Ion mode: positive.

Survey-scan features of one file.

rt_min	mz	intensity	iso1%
11.61	568.244	1.2e2	-
11.61	542.284	1.1e2	62
11.62	537.309	4.5e2	33
11.62	543.283	2.1e2	56
11.62	497.316	1.8e2	32
11.62	515.327	1.1e2	-
11.62	800.440	9.6e1	88
11.62	569.246	9.4e1	41
11.62	243.217	8.1e1	22
11.63	354.278	3.5e2	-
11.63	544.284	1.2e2	60
11.69	337.281	1.1e2	-
11.78	522.288	5.3e2	31
11.78	279.239	1.5e2	24
11.83	454.299	1.4e2	26
11.86	496.345	4.1e2	-
11.89	489.267	2.7e2	33
11.89	497.350	1.2e2	-
11.90	335.264	2.2e2	-
11.90	507.279	1.5e2	36
11.91	471.258	1.2e2	23
12.02	528.417	9.6e1	26
12.03	484.390	1.4e2	-
12.05	410.357	9.6e1	24
12.06	401.294	1.8e2	27
12.06	445.318	1.0e2	-
12.07	335.282	2.3e2	-
12.07	440.364	1.7e2	-
12.07	379.309	1.5e2	-
12.07	357.265	1.3e2	-
12.07	380.335	1.2e2	16
12.07	445.323	1.1e2	-
12.08	357.268	1.3e2	-
12.08	396.339	1.2e2	33
12.08	424.368	7.6e1	24
12.08	379.314	1.1e2	-
12.13	454.297	8.6e2	24
12.16	579.299	2.7e2	32
12.16	597.309	9.8e1	52
12.19	496.339	2.3e3	29
12.27	522.361	2.8e2	28
12.48	480.313	1.6e2	-
12.55	522.359	1.1e3	29
12.91	337.280	2.2e2	26
12.98	546.331	9.3e1	-
12.99	546.323	8.7e1	38
13.02	659.372	1.4e2	-
13.03	895.512	1.8e2	48
13.03	890.556	1.7e2	-
13.04	531.410	3.5e2	42
13.04	711.476	3.1e2	45
13.04	873.530	2.8e2	49
13.04	549.421	2.1e2	40
13.06	465.223	2.0e2	50
13.06	891.561	9.3e1	-
13.08	466.221	1.1e2	-
13.12	895.503	1.3e2	-
13.13	595.304	8.1e1	-
13.39	353.274	1.8e2	25
13.46	337.280	1.3e2	-
13.49	509.298	1.1e2	-
13.51	473.271	1.1e2	-
13.53	491.282	1.5e2	-
13.55	509.292	1.1e2	-
13.56	311.262	3.5e2	24
13.56	465.264	1.5e2	-
13.57	447.257	1.1e2	-
13.58	539.198	8.0e1	30
13.74	336.333	7.7e1	-
13.78	417.247	9.0e1	-
13.79	524.378	2.0e2	-
13.94	184.990	7.8e1	10
14.00	616.415	7.6e1	-
14.00	600.422	9.2e1	-
14.00	599.414	9.0e1	-
14.00	617.428	7.8e1	-
14.00	633.425	7.8e1	48
14.09	337.280	8.3e1	20
14.12	352.327	1.0e2	-
14.15	333.155	1.1e2	-
14.16	279.232	7.8e2	-
14.16	335.155	3.8e2	19
14.16	280.242	1.8e2	16
14.19	1045.622	1.0e2	63
14.21	756.530	5.2e2	49
14.21	497.315	4.4e2	29
14.21	271.090	1.6e2	-
14.22	711.472	1.9e3	41
14.22	728.500	7.7e2	42
14.22	739.430	6.4e2	81
14.22	335.261	4.1e2	26
14.22	738.935	1.4e2	-
14.23	1094.665	2.1e2	124
14.23	498.316	1.4e2	-
14.23	806.396	1.4e2	56
14.23	749.428	1.2e2	50
14.23	1450.895	8.7e1	91
14.23	815.395	8.1e1	-
14.24	733.454	1.6e3	41
14.24	742.514	4.9e2	44
